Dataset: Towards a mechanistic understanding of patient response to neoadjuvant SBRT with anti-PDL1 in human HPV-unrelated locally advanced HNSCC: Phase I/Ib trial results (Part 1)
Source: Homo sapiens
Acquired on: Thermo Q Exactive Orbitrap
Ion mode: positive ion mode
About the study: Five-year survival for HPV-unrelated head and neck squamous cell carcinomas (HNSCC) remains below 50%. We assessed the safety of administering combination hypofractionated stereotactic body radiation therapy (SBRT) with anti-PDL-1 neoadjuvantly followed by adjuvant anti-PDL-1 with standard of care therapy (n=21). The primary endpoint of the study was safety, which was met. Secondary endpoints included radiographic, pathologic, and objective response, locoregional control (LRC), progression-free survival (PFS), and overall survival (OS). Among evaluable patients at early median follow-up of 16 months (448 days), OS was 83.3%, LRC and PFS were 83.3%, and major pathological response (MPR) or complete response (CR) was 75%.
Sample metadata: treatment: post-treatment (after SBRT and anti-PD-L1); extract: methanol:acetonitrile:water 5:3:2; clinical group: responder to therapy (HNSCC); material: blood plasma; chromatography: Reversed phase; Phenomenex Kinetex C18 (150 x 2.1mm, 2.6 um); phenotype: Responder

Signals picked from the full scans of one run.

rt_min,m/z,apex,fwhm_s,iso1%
1.32,200.092,3.1e4,21,-
1.32,161.970,3.0e4,22,-
1.32,116.043,2.9e4,20,-
1.32,125.024,2.7e4,10,-
1.32,143.082,2.7e4,6,-
1.32,190.107,2.5e4,8,-
1.32,208.097,2.2e4,5,-
1.32,139.982,1.5e5,35,-
1.32,70.013,7.6e4,47,-
1.32,150.055,2.6e4,12,-
1.32,154.123,2.4e4,4,-
1.32,359.028,2.4e4,4,-
1.34,89.507,4.6e4,44,-
1.34,168.055,2.6e4,11,-
1.34,90.977,2.6e4,4,-
1.34,79.019,2.0e5,50,-
1.34,147.056,1.4e5,68,-
1.34,159.969,1.1e5,49,-
1.34,131.974,1.0e5,53,-
1.34,102.971,6.0e4,44,-
1.34,71.050,3.2e4,53,-
1.34,101.035,2.9e4,43,-
1.34,112.062,2.8e4,4,-
1.34,613.163,2.6e4,8,-
1.34,197.117,2.5e4,3,-
1.34,125.043,2.4e4,7,-
1.34,174.954,2.2e4,7,-
1.35,113.024,3.6e4,63,-
1.35,95.050,2.3e4,4,-
1.35,149.940,2.1e4,2,-
1.36,81.034,3.2e4,25,-
1.38,145.041,3.1e4,17,-
1.38,107.086,2.5e4,13,-
1.38,94.547,2.3e4,2,-
1.40,196.118,2.1e4,6,-
1.40,162.998,2.1e4,2,-
1.41,150.014,6.1e4,47,-
1.41,107.071,3.6e4,57,-
1.41,87.081,3.0e4,31,-
1.41,69.071,2.4e4,8,-
1.41,118.032,2.3e4,5,-
1.41,169.035,2.1e4,3,-
1.41,83.038,2.1e4,4,-
1.42,88.024,1.6e5,49,-
1.42,100.511,2.9e4,9,-
1.42,103.087,2.4e4,6,-
1.42,186.113,2.3e4,5,-
1.42,202.107,2.6e4,9,-
1.43,169.046,2.1e4,4,-
1.44,112.062,2.7e4,7,-
1.45,211.133,2.4e4,8,-
1.45,151.087,2.1e4,5,-
1.46,201.076,2.5e4,9,-
1.46,130.159,2.8e4,17,-
1.46,106.050,2.7e4,14,-
1.46,121.040,2.5e4,8,-
1.47,167.056,2.4e5,58,-
1.47,128.951,2.3e5,52,-
1.47,171.993,2.0e5,42,-
1.47,186.956,1.9e5,42,-
1.47,149.045,1.3e5,60,-
1.47,103.040,1.2e5,56,-
1.47,263.087,9.6e4,11,-
1.47,111.985,6.6e4,53,-
1.47,220.118,4.8e4,21,-
1.47,230.982,4.5e4,25,-
1.47,115.051,4.4e4,63,-
1.47,131.070,4.2e4,59,-
1.47,97.065,3.4e4,47,-
1.47,181.988,3.4e4,27,-
1.47,182.093,3.4e4,44,-
1.47,178.087,3.1e4,4,-
1.47,171.077,3.0e4,9,-
1.47,204.123,2.9e4,11,-
1.47,100.033,2.6e4,3,-
1.47,762.178,2.5e4,6,-
1.47,539.146,2.5e4,6,-
1.48,85.040,3.8e4,51,-
1.48,109.522,2.5e4,2,-
1.49,135.117,3.1e4,50,-
1.50,225.060,1.5e5,68,-
1.50,127.076,8.7e4,58,-
1.50,109.029,3.3e4,49,-
1.50,510.185,3.3e4,6,-
1.50,658.225,3.2e4,5,-
1.50,109.065,3.0e4,12,-
1.50,263.149,2.8e4,13,-
1.50,183.065,2.6e4,2,-
1.50,243.195,2.4e4,3,-
1.50,111.541,3.2e4,5,-
1.51,135.081,8.0e4,66,-
1.51,221.117,3.1e4,11,-
1.51,198.097,2.9e4,6,-
1.51,374.098,2.7e4,9,-
1.51,269.247,2.7e4,6,-
1.51,227.022,2.6e4,5,-
1.51,148.097,2.6e4,9,-
1.53,81.071,5.6e4,65,-
1.53,159.102,2.8e4,27,-
1.53,146.060,2.7e4,3,-
